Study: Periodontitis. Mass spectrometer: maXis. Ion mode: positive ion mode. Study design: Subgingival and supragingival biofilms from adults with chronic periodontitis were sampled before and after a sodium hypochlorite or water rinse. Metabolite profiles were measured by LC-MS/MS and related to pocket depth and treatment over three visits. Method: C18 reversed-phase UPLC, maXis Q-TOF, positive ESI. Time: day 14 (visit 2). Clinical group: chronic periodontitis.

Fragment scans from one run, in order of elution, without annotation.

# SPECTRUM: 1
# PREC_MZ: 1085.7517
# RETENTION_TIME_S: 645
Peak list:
297.910  308; 381.297  232; 479.259  308; 479.295  227;
494.574  389; 511.303  319; 523.601  238; 537.276  826;
538.291  394; 555.297  999; 556.296  837; 557.300  221;
573.301  718; 574.295  324; 685.416  211; 725.557  330;
1070.613  216; 1085.741  524

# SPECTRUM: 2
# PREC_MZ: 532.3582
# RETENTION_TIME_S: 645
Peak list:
133.086  14; 276.162  20; 323.215  21; 329.248  37;
330.247  26; 457.348  18; 465.216  15; 471.182  14;
475.302  21; 479.987  25; 512.362  15; 529.290  17;
529.417  29; 529.480  29; 529.883  39; 530.390  20;
530.430  25; 532.358  999

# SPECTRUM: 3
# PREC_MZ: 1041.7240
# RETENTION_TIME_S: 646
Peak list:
329.236  104; 465.249  59; 685.435  265; 686.434  129;
1039.791  41; 1041.727  999

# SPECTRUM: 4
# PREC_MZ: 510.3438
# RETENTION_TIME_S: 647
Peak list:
184.079  32; 199.126  35; 210.125  34; 264.273  44;
270.311  45; 469.282  48; 471.104  23; 473.098  40;
494.497  24; 507.290  23; 507.343  33; 508.319  26;
508.424  38; 508.581  105; 510.347  999

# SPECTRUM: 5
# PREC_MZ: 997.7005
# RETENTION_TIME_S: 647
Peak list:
637.316  41; 997.701  999

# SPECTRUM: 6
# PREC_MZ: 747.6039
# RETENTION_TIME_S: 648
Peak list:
57.934  58; 103.889  62; 125.002  117; 151.150  55;
184.075  999; 185.077  113; 392.297  44; 393.334  94;
416.326  55; 604.429  62; 607.554  62; 620.767  55;
709.388  63; 711.397  62; 743.555  73; 744.573  106;
745.578  82; 747.606  254

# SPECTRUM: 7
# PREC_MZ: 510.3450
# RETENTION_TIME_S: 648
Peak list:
172.118  16; 289.702  20; 388.865  18; 444.805  16;
462.820  12; 471.103  12; 473.092  11; 494.497  15;
507.327  15; 507.559  24; 508.243  12; 508.358  22;
508.535  31; 508.580  45; 510.346  999

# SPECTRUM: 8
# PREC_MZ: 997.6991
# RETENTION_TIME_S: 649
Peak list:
184.077  67; 337.148  100; 522.612  93; 659.271  77;
674.002  74; 685.442  61; 941.892  82; 995.756  49;
997.700  999

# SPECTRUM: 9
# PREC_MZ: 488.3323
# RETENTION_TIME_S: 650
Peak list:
197.973  50; 223.897  43; 308.908  91; 398.887  32;
444.883  68; 446.841  35; 485.283  40; 486.349  37;
488.331  999

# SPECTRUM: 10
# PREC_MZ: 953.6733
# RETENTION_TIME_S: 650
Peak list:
591.500  55; 592.501  65; 619.522  75; 620.522  84;
621.532  54; 851.403  59; 877.568  63; 953.671  999

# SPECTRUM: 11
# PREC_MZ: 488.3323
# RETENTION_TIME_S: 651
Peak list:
129.991  33; 155.181  30; 219.118  32; 220.937  47;
226.950  24; 251.136  32; 295.221  30; 308.910  25;
322.859  21; 342.841  41; 376.901  40; 419.174  21;
485.208  30; 485.821  33; 486.362  42; 486.800  28;
488.330  999

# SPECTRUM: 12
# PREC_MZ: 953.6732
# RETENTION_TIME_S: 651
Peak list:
184.084  55; 591.495  65; 593.500  48; 685.455  36;
953.670  999

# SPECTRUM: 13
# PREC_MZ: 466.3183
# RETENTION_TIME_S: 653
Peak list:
172.118  36; 327.933  91; 354.339  49; 464.373  75;
464.522  67; 466.318  999

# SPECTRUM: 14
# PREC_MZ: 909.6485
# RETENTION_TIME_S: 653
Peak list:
184.081  37; 259.169  84; 260.173  44; 409.338  30;
413.270  42; 428.362  42; 522.601  49; 554.462  32;
619.232  45; 820.757  57; 907.358  39; 909.651  999

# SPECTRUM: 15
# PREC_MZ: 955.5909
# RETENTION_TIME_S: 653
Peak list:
184.078  64; 279.174  84; 362.326  66; 369.328  45;
381.303  63; 495.263  50; 535.478  71; 707.696  50;
953.572  101; 953.670  283; 955.585  999

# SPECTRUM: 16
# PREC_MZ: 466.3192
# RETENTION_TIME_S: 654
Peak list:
166.091  63; 172.118  48; 240.923  50; 242.280  105;
327.922  43; 329.250  48; 463.307  103; 464.314  54;
464.362  59; 464.521  107; 466.320  999

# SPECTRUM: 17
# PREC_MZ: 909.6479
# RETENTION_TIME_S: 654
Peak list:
283.021  77; 522.592  28; 909.647  999

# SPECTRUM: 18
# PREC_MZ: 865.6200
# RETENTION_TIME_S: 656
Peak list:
172.117  26; 184.076  40; 193.188  30; 381.306  23;
382.300  20; 549.809  20; 600.195  29; 689.820  26;
735.510  26; 862.641  42; 865.621  999

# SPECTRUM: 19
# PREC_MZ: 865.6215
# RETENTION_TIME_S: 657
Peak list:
158.964  14; 184.078  48; 288.930  24; 359.907  27;
381.290  24; 382.312  25; 455.325  24; 471.114  22;
477.202  21; 522.606  23; 671.503  16; 750.707  15;
795.550  18; 865.621  999

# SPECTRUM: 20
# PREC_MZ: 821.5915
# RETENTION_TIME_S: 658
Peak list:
146.984  94; 176.097  72; 184.072  106; 292.916  70;
494.552  68; 495.454  72; 787.737  73; 808.646  46;
817.652  49; 821.595  999

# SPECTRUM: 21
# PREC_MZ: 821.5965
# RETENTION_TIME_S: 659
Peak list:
184.072  25; 219.101  13; 234.060  16; 472.805  17;
523.620  17; 530.546  18; 552.517  27; 568.506  11;
574.542  12; 606.779  16; 627.692  16; 649.213  16;
666.715  19; 819.524  11; 819.613  14; 821.593  999

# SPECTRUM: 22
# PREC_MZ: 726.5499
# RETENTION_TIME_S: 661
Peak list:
399.077  50; 627.165  43; 667.202  70; 669.192  82;
683.232  999; 684.233  407; 685.233  662; 685.445  130;
686.236  195; 686.435  53; 724.261  223

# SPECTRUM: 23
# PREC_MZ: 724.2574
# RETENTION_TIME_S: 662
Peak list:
184.075  41; 415.111  44; 627.168  44; 667.201  157;
668.204  57; 669.198  76; 683.232  999; 684.235  322;
685.230  486; 685.440  52; 686.235  140; 687.229  42;
724.259  178

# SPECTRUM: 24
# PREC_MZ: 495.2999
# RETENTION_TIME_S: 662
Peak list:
161.963  14; 198.960  17; 382.831  11; 400.851  17;
472.032  10; 495.300  999

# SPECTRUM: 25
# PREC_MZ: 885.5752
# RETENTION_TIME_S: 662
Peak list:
413.268  240; 414.270  92; 494.565  95; 495.301  999;
496.303  469; 497.310  90; 885.580  54

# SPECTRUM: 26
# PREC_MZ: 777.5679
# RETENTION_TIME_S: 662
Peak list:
146.984  49; 161.114  21; 184.076  28; 278.168  33;
369.275  21; 385.242  24; 386.223  17; 392.796  31;
393.296  23; 406.360  22; 413.270  16; 430.876  21;
495.302  22; 496.307  17; 599.504  56; 644.331  17;
774.571  27; 777.568  999

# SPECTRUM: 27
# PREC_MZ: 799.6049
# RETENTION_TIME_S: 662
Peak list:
301.140  134; 409.330  437; 410.333  208; 413.267  999;
414.270  240; 415.273  63

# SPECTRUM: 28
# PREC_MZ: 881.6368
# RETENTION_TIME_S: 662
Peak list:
409.335  40; 413.267  212; 414.273  57; 451.376  66;
452.379  43; 494.566  229; 495.300  999; 496.301  437;
497.305  63; 644.302  50; 663.258  56; 664.264  79;
665.267  51; 685.231  50

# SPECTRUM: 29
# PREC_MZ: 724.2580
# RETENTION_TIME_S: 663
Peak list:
627.169  60; 667.201  177; 669.196  94; 683.231  999;
684.235  386; 685.230  542; 685.432  77; 686.233  200;
724.256  232

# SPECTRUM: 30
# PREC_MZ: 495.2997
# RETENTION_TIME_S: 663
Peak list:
158.972  51; 226.955  139; 242.283  30; 243.290  39;
288.917  48; 323.862  48; 362.930  57; 492.301  36;
493.334  61; 495.298  999

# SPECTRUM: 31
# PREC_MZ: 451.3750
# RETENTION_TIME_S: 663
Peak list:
300.877  41; 381.297  66; 382.320  78; 413.264  175;
451.375  999

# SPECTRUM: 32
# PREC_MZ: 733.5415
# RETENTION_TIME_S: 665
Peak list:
184.074  81; 185.080  35; 346.900  20; 578.520  27;
589.569  23; 698.442  17; 730.392  26; 730.535  19;
730.606  27; 731.595  20; 733.541  999

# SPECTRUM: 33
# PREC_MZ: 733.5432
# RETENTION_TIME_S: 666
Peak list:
125.001  26; 184.072  169; 185.070  28; 339.291  21;
376.906  26; 462.305  21; 578.518  21; 591.552  39;
669.311  35; 731.617  25; 733.542  999

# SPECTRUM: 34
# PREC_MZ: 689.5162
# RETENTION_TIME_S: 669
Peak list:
95.090  22; 158.971  17; 164.015  35; 184.073  23;
264.267  16; 280.262  21; 284.254  21; 312.290  35;
523.476  32; 549.482  37; 550.510  28; 551.529  26;
581.757  21; 619.535  22; 680.578  22; 686.450  35;
687.416  27; 689.517  999

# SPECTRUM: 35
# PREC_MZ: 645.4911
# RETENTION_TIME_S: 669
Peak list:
299.258  161; 312.881  43; 350.246  76; 372.161  50;
495.823  59; 507.473  38; 508.473  41; 548.821  39;
642.416  49; 642.914  59; 643.442  108; 645.492  999

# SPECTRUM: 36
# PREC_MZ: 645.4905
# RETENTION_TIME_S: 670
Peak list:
208.212  28; 240.914  23; 299.255  20; 350.241  51;
406.272  18; 466.858  30; 523.468  20; 580.727  22;
642.436  37; 642.923  23; 645.490  999

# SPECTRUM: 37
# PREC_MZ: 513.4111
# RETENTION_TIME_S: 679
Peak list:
383.849  65; 400.838  34; 450.830  46; 471.098  54;
471.806  33; 473.106  51; 510.337  37; 510.515  33;
510.564  58; 510.832  38; 511.407  41; 513.410  999

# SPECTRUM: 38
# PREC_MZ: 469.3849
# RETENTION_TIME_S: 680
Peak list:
116.052  82; 172.113  115; 181.075  80; 469.386  999

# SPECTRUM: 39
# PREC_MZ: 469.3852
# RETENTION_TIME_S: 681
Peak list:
116.055  47; 172.117  156; 265.972  70; 425.341  43;
466.311  103; 466.810  94; 467.534  45; 469.387  999

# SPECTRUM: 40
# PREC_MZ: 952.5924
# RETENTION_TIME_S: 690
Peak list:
113.066  76; 146.981  55; 381.285  48; 494.571  95;
692.711  72; 726.525  53; 884.606  999; 885.604  650;
886.606  145; 887.604  61; 906.592  205; 907.589  139;
949.614  53; 952.587  243

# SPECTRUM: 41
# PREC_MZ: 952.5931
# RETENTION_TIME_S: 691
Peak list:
226.953  52; 591.509  84; 726.518  43; 884.605  999;
884.921  42; 885.606  630; 886.615  218; 887.613  50;
906.592  74; 907.597  101; 952.591  247

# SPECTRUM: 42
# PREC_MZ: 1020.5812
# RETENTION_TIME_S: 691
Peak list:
304.190  48; 494.567  49; 884.608  999; 885.612  500;
886.601  177; 887.635  40; 939.575  60; 974.572  103;
975.582  48

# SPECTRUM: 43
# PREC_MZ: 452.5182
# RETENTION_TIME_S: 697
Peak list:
228.230  28; 228.263  34; 242.281  37; 381.292  46;
382.304  64; 413.263  40; 414.271  36; 452.519  999

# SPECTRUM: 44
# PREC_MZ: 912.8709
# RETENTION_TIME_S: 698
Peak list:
146.983  68; 200.134  83; 494.568  999; 495.572  351;
496.566  161; 522.590  178; 522.645  77; 524.621  55;
551.776  94; 703.905  80; 823.742  70; 890.562  105;
909.660  150; 909.862  58

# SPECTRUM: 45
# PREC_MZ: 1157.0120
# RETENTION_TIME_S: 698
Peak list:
494.565  999; 495.576  330; 496.572  69; 884.595  55;
887.622  95; 888.609  110; 1154.685  119; 1155.193  185;
1157.005  84

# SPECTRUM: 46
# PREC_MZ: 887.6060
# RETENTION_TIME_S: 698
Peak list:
185.035  45; 226.950  48; 262.251  42; 347.094  124;
348.098  96; 441.302  49; 452.524  42; 494.566  457;
495.570  211; 496.577  46; 522.602  47; 563.506  70;
697.483  51; 725.551  45; 884.604  328; 885.609  212;
885.708  51; 887.603  999

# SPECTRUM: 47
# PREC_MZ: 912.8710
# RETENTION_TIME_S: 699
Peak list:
226.946  86; 410.480  55; 441.299  68; 494.565  999;
495.571  268; 496.566  102; 497.595  51; 522.599  206;
523.599  95; 749.573  72; 909.468  56; 910.617  72

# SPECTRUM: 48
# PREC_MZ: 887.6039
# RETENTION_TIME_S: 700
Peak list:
146.981  85; 262.258  60; 290.051  62; 347.098  155;
487.888  53; 494.564  416; 495.567  204; 496.568  64;
497.594  61; 522.597  87; 523.585  75; 546.535  64;
573.487  91; 751.533  72; 756.559  117; 884.607  343;
885.610  214; 887.606  999

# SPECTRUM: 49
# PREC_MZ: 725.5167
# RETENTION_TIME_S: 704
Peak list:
184.071  63; 185.047  57; 239.238  52; 313.277  97;
361.276  47; 441.241  81; 469.279  256; 470.285  111;
497.310  335; 498.321  126; 542.491  66; 543.491  87;
685.432  237; 686.436  130; 687.439  50; 722.472  58;
723.514  56; 725.518  999

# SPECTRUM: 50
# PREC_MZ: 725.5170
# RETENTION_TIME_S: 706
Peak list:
107.091  91; 146.979  120; 185.990  92; 211.141  85;
353.230  126; 401.219  84; 469.270  107; 494.562  80;
497.307  189; 497.364  92; 542.500  88; 592.531  81;
662.796  96; 685.427  166; 686.437  188; 722.480  130;
722.572  105; 725.518  999

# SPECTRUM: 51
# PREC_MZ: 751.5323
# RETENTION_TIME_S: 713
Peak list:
107.089  61; 223.220  61; 239.238  64; 285.231  65;
469.273  61; 495.281  76; 497.308  83; 523.321  113;
551.504  77; 573.485  140; 693.349  130; 709.377  999;
710.384  422; 711.378  511; 712.386  276; 713.371  67;
749.528  115; 751.525  672

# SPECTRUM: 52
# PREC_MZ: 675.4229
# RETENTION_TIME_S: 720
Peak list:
109.097  8; 135.082  12; 226.953  22; 239.240  14;
265.970  11; 335.129  9; 401.943  11; 419.187  18;
435.272  9; 494.562  11; 537.488  10; 541.348  25;
634.239  10; 641.449  11; 642.427  15; 667.470  8;
673.524  13; 675.426  999

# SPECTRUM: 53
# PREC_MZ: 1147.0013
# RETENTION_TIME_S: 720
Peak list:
226.950  51; 436.892  42; 494.567  999; 495.569  252;
496.577  82; 675.422  45; 993.678  55; 1147.006  95

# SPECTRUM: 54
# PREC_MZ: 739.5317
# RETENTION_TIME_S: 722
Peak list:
127.039  47; 184.074  212; 185.074  76; 186.076  37;
226.947  47; 299.251  78; 381.299  44; 483.288  240;
484.294  89; 497.309  115; 498.305  44; 634.412  39;
675.414  44; 735.574  62; 736.576  59; 737.513  63;
737.577  58; 739.528  999

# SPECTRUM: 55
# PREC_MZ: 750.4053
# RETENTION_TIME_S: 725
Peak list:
693.350  47; 709.379  999; 710.384  385; 711.378  489;
712.380  171

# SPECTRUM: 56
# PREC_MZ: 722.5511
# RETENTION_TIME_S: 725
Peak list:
184.075  125; 226.944  69; 237.155  60; 361.285  42;
494.560  57; 497.322  51; 580.584  43; 685.431  175;
686.437  103; 687.442  36; 720.480  35; 720.559  37;
720.597  76; 722.553  999

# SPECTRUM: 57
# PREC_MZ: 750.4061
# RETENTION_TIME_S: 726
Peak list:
184.077  49; 694.340  48; 709.381  999; 710.385  412;
711.378  646; 712.380  150; 713.393  70; 747.513  43

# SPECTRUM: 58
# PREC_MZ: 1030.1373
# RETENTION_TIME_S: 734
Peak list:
226.948  96; 494.567  999; 495.570  146; 496.565  60;
522.603  122; 524.599  117; 604.528  109; 697.483  61;
756.553  79; 824.536  66; 1028.505  55

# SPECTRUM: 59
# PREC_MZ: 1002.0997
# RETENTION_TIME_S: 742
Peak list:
226.956  88; 337.123  83; 494.565  999; 495.569  533;
496.580  101; 522.593  55; 749.508  57; 935.477  108;
959.737  110; 997.737  101

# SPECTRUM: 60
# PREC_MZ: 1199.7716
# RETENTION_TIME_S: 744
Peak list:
226.949  47; 348.080  66; 494.565  198; 495.573  101;
522.611  43; 698.479  81; 728.797  68; 795.508  73;
860.602  65; 925.607  48; 1197.742  219; 1199.767  999

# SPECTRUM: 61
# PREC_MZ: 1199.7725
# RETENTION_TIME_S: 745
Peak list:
219.170  28; 265.957  30; 391.206  41; 455.287  36;
494.589  52; 495.569  34; 523.591  34; 606.545  39;
685.461  26; 686.443  26; 727.516  25; 756.558  26;
782.545  52; 806.668  26; 892.236  37; 997.726  39;
1197.763  105; 1199.774  999

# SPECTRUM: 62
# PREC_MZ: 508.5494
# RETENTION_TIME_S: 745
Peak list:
256.263  882; 257.266  558; 284.298  999; 372.158  411;
492.586  588

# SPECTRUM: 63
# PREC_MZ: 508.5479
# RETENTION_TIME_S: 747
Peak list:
240.923  73; 256.268  116; 284.292  81; 285.300  51;
324.264  68; 371.160  47; 439.160  55; 506.325  85;
506.537  96; 508.552  999

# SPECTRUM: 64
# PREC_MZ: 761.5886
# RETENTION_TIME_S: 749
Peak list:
125.002  58; 184.074  999; 185.076  98; 226.953  69;
293.942  70; 419.257  69; 488.891  58; 522.599  50;
524.319  44; 664.264  75; 692.563  52; 694.314  73;
757.557  196; 758.550  236; 761.590  178

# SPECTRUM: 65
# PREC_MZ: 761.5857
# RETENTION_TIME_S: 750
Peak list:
97.103  51; 146.980  70; 184.074  999; 186.076  47;
226.949  122; 352.883  65; 428.823  50; 430.909  56;
495.564  50; 523.607  58; 531.307  52; 757.542  118;
758.556  70; 761.588  210

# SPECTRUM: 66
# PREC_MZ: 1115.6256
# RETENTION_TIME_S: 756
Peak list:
226.954  205; 344.761  69; 362.922  111; 522.611  80;
543.306  67; 551.287  133; 569.303  218; 587.319  103;
697.458  71; 698.542  62; 709.428  61; 752.424  81;
753.707  63; 756.545  69; 782.562  131; 998.059  64;
998.574  90; 1115.614  999

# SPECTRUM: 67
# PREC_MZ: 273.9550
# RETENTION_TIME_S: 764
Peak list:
134.942  76; 140.919  358; 158.930  460; 169.965  68;
170.929  113; 176.943  201; 186.925  207; 190.943  70;
203.937  76; 204.935  141; 208.957  201; 214.919  999;
215.925  108; 216.945  67; 232.930  714; 237.933  77;
250.943  311; 252.931  93

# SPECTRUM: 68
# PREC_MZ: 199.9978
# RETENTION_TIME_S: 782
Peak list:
106.993  232; 116.973  158; 120.954  759; 122.950  450;
134.939  261; 138.962  754; 139.966  199; 140.959  266;
152.953  170; 156.971  999; 158.006  154; 158.970  505;
174.979  593; 175.977  180; 176.980  497; 194.908  143;
198.006  139; 199.996  234
